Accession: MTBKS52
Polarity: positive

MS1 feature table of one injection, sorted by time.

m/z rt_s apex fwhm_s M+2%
203.055 52 2.9e1 4 -
320.971 52 1.4e1 3 -
118.088 53 2.3e1 4 -
214.849 53 2.1e1 2 -
197.014 53 2.8e1 2 -
130.972 53 1.4e1 5 -
265.022 55 3.4e1 3 -
115.043 56 1.8e1 6 -
725.203 56 4.7e1 3 -
115.040 56 4.2e1 4 -
868.275 56 3.6e1 2 -
432.180 56 3.0e1 3 -
134.048 56 2.8e1 5 -
253.080 56 2.6e1 2 -
255.117 56 2.0e1 4 -
414.052 57 4.2e1 6 -
1062.235 57 3.0e1 2 -
360.152 57 2.9e1 3 -
217.135 57 3.7e1 3 -
305.147 57 2.5e1 2 -
152.060 57 2.4e1 3 -
265.017 57 2.2e1 11 -
201.088 57 2.0e1 3 -
133.066 57 1.6e1 4 -
838.142 57 1.5e1 7 -
645.168 58 4.5e1 3 -
294.014 58 2.4e1 3 -
487.050 58 1.5e1 6 -
247.045 59 4.8e1 6 -
147.081 59 4.8e1 2 -
277.010 59 1.8e1 5 -
839.131 59 1.6e1 3 -
161.095 59 1.0e1 4 -
531.065 59 3.7e1 6 -
433.034 59 2.9e1 4 -
553.070 59 1.6e1 4 -
499.119 60 2.9e1 3 -
138.062 60 1.4e1 6 -
157.013 61 2.4e1 5 -
231.974 61 1.5e1 5 -
205.954 62 3.2e1 8 -
141.965 63 1.7e1 6 -
157.018 63 2.4e1 5 -
105.113 63 1.0e1 3 -
230.993 64 1.5e1 8 -
321.966 64 3.1e1 3 -
172.988 64 9.1e0 6 -
322.973 65 4.4e1 5 -
277.036 65 3.8e1 4 -
334.967 65 2.0e1 5 -
368.010 66 1.5e1 5 -
395.000 66 1.3e1 3 -
128.953 66 1.3e1 8 -
321.972 66 4.3e1 3 -
324.978 66 2.4e1 9 -
115.042 66 1.5e1 4 -
138.058 66 1.1e1 2 -
322.979 67 4.2e1 3 -
334.977 67 2.4e1 6 -
362.005 67 1.8e1 5 -
531.065 67 1.4e1 4 -
115.039 67 1.0e1 5 -
247.051 68 2.0e1 4 -
333.966 68 1.3e1 5 -
101.023 69 1.0e1 3 -
139.043 70 2.0e1 7 -
147.078 70 1.9e1 3 -
157.026 71 1.8e1 2 -
114.971 71 1.3e1 13 -
305.998 71 1.0e1 5 -
113.969 72 3.4e1 12 -
128.955 72 3.3e1 17 -
130.970 73 2.8e1 18 -
143.966 74 1.2e1 4 -
217.951 76 1.3e1 3 -
152.063 77 2.5e1 6 -
241.979 77 1.1e1 5 -
115.041 78 2.0e1 3 -
169.993 78 1.7e1 6 -
136.066 78 4.1e1 3 -
308.096 78 3.7e1 3 -
143.963 78 1.8e1 5 -
189.050 78 1.3e1 6 -
173.098 78 1.0e1 4 -
161.094 79 3.2e1 5 -
124.042 79 1.7e1 3 -
113.965 80 2.8e1 12 -
148.065 80 1.5e1 5 -
143.039 81 2.7e1 2 -
186.961 81 1.0e1 9 -
113.025 81 3.3e1 3 -
117.933 81 9.6e0 4 -
227.021 82 1.8e1 4 -
462.982 82 1.6e1 3 -
125.026 83 2.0e1 3 -
143.966 83 1.3e1 5 -
303.968 83 1.2e1 4 -
283.960 84 2.4e1 4 -
431.968 84 2.0e1 5 -
191.025 84 1.9e1 6 -
